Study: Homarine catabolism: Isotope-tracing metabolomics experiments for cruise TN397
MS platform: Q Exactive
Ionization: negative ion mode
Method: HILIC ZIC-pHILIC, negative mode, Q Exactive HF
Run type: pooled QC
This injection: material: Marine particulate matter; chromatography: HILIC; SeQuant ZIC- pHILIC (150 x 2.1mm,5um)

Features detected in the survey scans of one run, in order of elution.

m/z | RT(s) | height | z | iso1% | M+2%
96.0444 | 194 | 8.5e4 | - | - | -
239.1400 | 194 | 7.0e4 | - | - | -
221.1546 | 194 | 5.4e4 | - | - | -
84.0192 | 195 | 2.6e5 | - | - | -
113.0345 | 195 | 1.9e5 | - | - | -
112.0506 | 195 | 1.8e5 | - | - | -
80.0243 | 195 | 1.2e5 | - | - | -
115.0503 | 195 | 1.2e5 | - | - | -
142.0402 | 195 | 9.2e4 | - | - | -
126.0299 | 195 | 8.7e4 | - | - | -
110.0713 | 195 | 7.8e4 | - | - | -
116.0343 | 195 | 6.4e4 | - | - | -
126.0663 | 195 | 5.1e4 | - | - | -
112.0142 | 195 | 4.7e4 | - | - | -
160.9718 | 196 | 7.8e4 | - | - | -
110.9747 | 196 | 2.2e5 | - | - | -
192.9129 | 196 | 7.1e4 | - | - | -
157.0115 | 196 | 5.8e4 | - | - | -
222.9696 | 196 | 4.1e4 | - | - | -
147.0556 | 197 | 6.3e4 | - | - | -
131.0434 | 197 | 6.3e4 | - | - | -
248.9001 | 197 | 4.7e4 | - | - | -
178.0266 | 198 | 9.8e4 | - | - | -
214.0810 | 199 | 9.2e4 | - | - | -
61.0271 | 200 | 9.9e4 | - | - | -
119.0434 | 200 | 6.1e4 | - | - | -
111.0077 | 200 | 5.8e4 | - | - | -
205.0723 | 200 | 5.3e4 | - | - | -
122.0543 | 200 | 4.1e4 | - | - | -
101.0345 | 201 | 8.4e4 | - | - | -
128.0344 | 201 | 7.1e4 | - | - | -
164.0652 | 201 | 3.9e4 | - | - | -
191.0934 | 202 | 1.3e5 | - | - | -
211.0735 | 202 | 8.0e4 | - | - | -
99.0553 | 202 | 7.1e4 | - | - | -
151.0505 | 202 | 6.8e4 | - | - | -
191.0569 | 202 | 6.4e4 | - | - | -
192.0886 | 202 | 4.6e4 | - | - | -
255.1000 | 202 | 4.6e4 | - | - | -
82.9530 | 203 | 3.9e5 | - | - | -
84.9501 | 203 | 1.4e5 | - | - | -
132.0387 | 203 | 6.6e4 | - | - | -
212.2351 | 203 | 4.6e4 | - | - | -
122.0238 | 204 | 4.2e5 | - | - | -
248.7666 | 204 | 1.1e5 | - | - | -
169.0513 | 204 | 8.0e4 | - | - | -
249.1770 | 204 | 6.7e4 | - | - | -
132.0194 | 204 | 6.6e4 | - | - | -
159.0303 | 204 | 6.3e4 | - | - | -
119.0478 | 204 | 5.8e4 | - | - | -
155.0012 | 205 | 8.8e4 | - | - | -
211.9123 | 205 | 8.4e4 | - | - | -
249.1835 | 205 | 6.0e4 | - | - | -
134.8937 | 205 | 5.8e4 | - | - | -
223.0736 | 205 | 5.4e4 | - | - | -
161.0826 | 206 | 2.2e5 | - | - | -
158.0717 | 206 | 1.3e5 | - | - | -
134.0589 | 206 | 1.0e5 | - | - | -
210.0783 | 206 | 9.5e4 | - | - | -
155.0355 | 206 | 9.5e4 | - | - | -
121.0591 | 206 | 9.3e4 | - | - | -
189.0890 | 206 | 6.4e4 | - | - | -
237.0892 | 206 | 5.4e4 | - | - | -
117.0198 | 206 | 1.1e5 | - | - | -
228.0888 | 206 | 9.6e4 | - | - | -
199.0734 | 206 | 9.4e4 | - | - | -
243.0999 | 206 | 8.0e4 | - | - | -
230.1047 | 206 | 6.6e4 | - | - | -
178.0617 | 206 | 6.4e4 | - | - | -
108.0446 | 206 | 6.3e4 | - | - | -
182.0466 | 206 | 4.5e4 | - | - | -
249.9703 | 207 | 2.4e5 | - | - | -
214.0806 | 208 | 7.1e4 | - | - | -
176.0824 | 209 | 7.7e4 | - | - | -
134.0544 | 209 | 6.3e4 | - | - | -
116.9335 | 209 | 6.0e4 | - | - | -
114.0550 | 209 | 5.9e4 | - | - | -
215.0094 | 209 | 5.4e4 | - | - | -
241.0846 | 209 | 4.8e4 | - | - | -
61.0269 | 211 | 8.3e4 | - | - | -
171.1384 | 211 | 6.9e4 | - | - | -
111.0078 | 211 | 5.1e4 | - | - | -
103.0390 | 212 | 2.6e5 | - | - | -
91.0390 | 212 | 4.7e4 | - | - | -
158.0545 | 212 | 4.2e4 | - | - | -
179.0934 | 213 | 5.5e4 | - | - | -
157.0862 | 213 | 3.9e4 | - | - | -
140.0457 | 214 | 1.3e5 | - | - | -
61.0367 | 214 | 8.7e4 | - | - | -
99.0553 | 214 | 6.0e4 | - | - | -
135.0555 | 215 | 1.9e5 | - | - | -
201.0779 | 215 | 1.1e5 | - | - | -
139.0504 | 215 | 1.0e5 | - | - | -
147.0302 | 215 | 9.7e4 | - | - | -
176.0824 | 215 | 8.4e4 | - | - | -
164.0572 | 215 | 7.0e4 | - | - | -
137.0540 | 215 | 6.5e4 | - | - | -
178.0728 | 215 | 6.4e4 | - | - | -
119.0479 | 215 | 5.4e4 | - | - | -
103.0291 | 215 | 5.4e4 | - | - | -
82.0480 | 215 | 5.2e4 | - | - | -
116.0343 | 215 | 4.6e4 | - | - | -
172.0703 | 215 | 4.2e4 | - | - | -
61.0268 | 216 | 9.3e4 | - | - | -
183.0672 | 217 | 1.1e5 | - | - | -
218.1046 | 217 | 6.1e4 | - | - | -
221.1547 | 217 | 6.0e4 | - | - | -
189.0889 | 217 | 5.5e4 | - | - | -
177.0776 | 217 | 3.4e5 | - | - | -
146.0715 | 217 | 3.0e5 | - | - | -
135.0667 | 217 | 2.9e5 | - | - | -
87.0076 | 217 | 2.7e5 | - | - | -
198.0782 | 217 | 2.5e5 | - | - | -
123.0666 | 217 | 2.3e5 | - | - | -
189.0777 | 217 | 2.2e5 | - | - | -
107.0370 | 217 | 2.2e5 | - | - | -
119.0605 | 217 | 2.0e5 | - | - | -
133.0398 | 217 | 1.5e5 | - | - | -
156.0560 | 217 | 1.4e5 | - | - | -
213.0891 | 217 | 1.4e5 | - | - | -
146.0464 | 217 | 1.1e5 | - | - | -
174.0667 | 217 | 1.0e5 | - | - | -
237.0893 | 217 | 8.6e4 | - | - | -
201.0890 | 217 | 8.4e4 | - | - | -
169.0513 | 217 | 7.3e4 | - | - | -
205.0726 | 217 | 7.0e4 | - | - | -
83.0433 | 217 | 6.8e4 | - | - | -
200.0575 | 217 | 6.7e4 | - | - | -
61.0047 | 217 | 5.7e4 | - | - | -
115.0058 | 217 | 5.6e4 | - | - | -
137.0711 | 217 | 5.6e4 | - | - | -
124.0398 | 217 | 4.8e4 | - | - | -
124.0588 | 217 | 4.6e4 | - | - | -
173.0575 | 217 | 4.5e4 | - | - | -
160.0702 | 217 | 4.3e4 | - | - | -
61.0269 | 218 | 9.1e4 | - | - | -
61.0431 | 218 | 5.7e4 | - | - | -
139.0061 | 218 | 5.4e4 | - | - | -
65.9974 | 219 | 3.7e5 | - | - | -
115.0390 | 219 | 3.3e5 | - | - | -
191.0571 | 219 | 7.1e4 | - | - | -
230.1049 | 219 | 7.0e4 | - | - | -
151.0505 | 219 | 6.4e4 | - | - | -
158.0353 | 219 | 5.6e4 | - | - | -
255.0999 | 219 | 5.3e4 | - | - | -
125.0711 | 220 | 6.7e4 | - | - | -
61.0044 | 222 | 6.1e4 | - | - | -
61.9981 | 223 | 1.5e5 | - | - | -
93.0196 | 223 | 1.4e5 | - | - | -
111.0077 | 223 | 4.9e4 | - | - | -
283.6376 | 223 | 4.9e4 | - | - | -
68.0242 | 224 | 1.6e5 | - | - | -
92.0495 | 224 | 1.5e5 | - | - | -
214.0802 | 224 | 1.4e5 | - | - | -
112.0142 | 224 | 1.2e5 | - | - | -
150.0300 | 224 | 7.3e4 | - | - | -
227.2016 | 224 | 5.7e4 | - | - | -
134.0588 | 224 | 5.5e4 | - | - | -
129.0449 | 224 | 5.3e4 | - | - | -
149.0542 | 224 | 3.9e4 | - | - | -
210.0592 | 225 | 2.9e5 | - | - | -
112.9982 | 225 | 1.8e5 | - | - | -
141.0007 | 225 | 1.2e5 | - | - | -
248.7661 | 225 | 6.5e4 | - | - | -
131.0435 | 225 | 4.9e4 | - | - | -
215.0740 | 226 | 1.7e5 | - | - | -
128.0092 | 226 | 8.2e4 | - | - | -
311.1691 | 226 | 4.5e4 | - | - | -
148.1124 | 227 | 5.6e4 | - | - | -
94.0035 | 227 | 5.3e4 | - | - | -
113.0233 | 228 | 5.3e4 | - | - | -
124.0425 | 228 | 5.1e4 | - | - | -
82.9598 | 228 | 9.0e4 | - | - | -
172.9574 | 229 | 1.2e5 | - | - | -
116.0343 | 229 | 4.5e4 | - | - | -
135.9701 | 230 | 8.6e4 | - | - | -
249.0981 | 230 | 7.0e4 | - | - | -
207.0660 | 231 | 4.1e5 | - | - | -
163.0757 | 231 | 9.3e4 | - | - | -
215.0925 | 231 | 7.6e4 | - | - | -
154.0615 | 231 | 5.9e4 | - | - | -
208.1101 | 232 | 8.6e4 | - | - | -
157.0115 | 232 | 6.5e4 | - | - | -
115.0058 | 232 | 4.7e4 | - | - | -
196.0625 | 232 | 4.6e4 | - | - | -
211.0973 | 233 | 1.3e5 | - | - | -
185.0828 | 233 | 1.2e5 | - | - | -
100.0029 | 233 | 1.0e5 | - | - | -
211.9126 | 233 | 9.0e4 | - | - | -
199.0735 | 233 | 8.9e4 | - | - | -
230.1048 | 233 | 8.1e4 | - | - | -
96.0192 | 233 | 7.1e4 | - | - | -
227.1049 | 233 | 6.4e4 | - | - | -
229.0844 | 233 | 5.7e4 | - | - | -
65.9974 | 234 | 3.1e5 | - | - | -
113.0346 | 234 | 2.4e5 | - | - | -
152.0458 | 234 | 1.5e5 | - | - | -
112.0505 | 234 | 1.4e5 | - | - | -
151.0617 | 234 | 1.4e5 | - | - | -
179.0568 | 234 | 9.8e4 | - | - | -
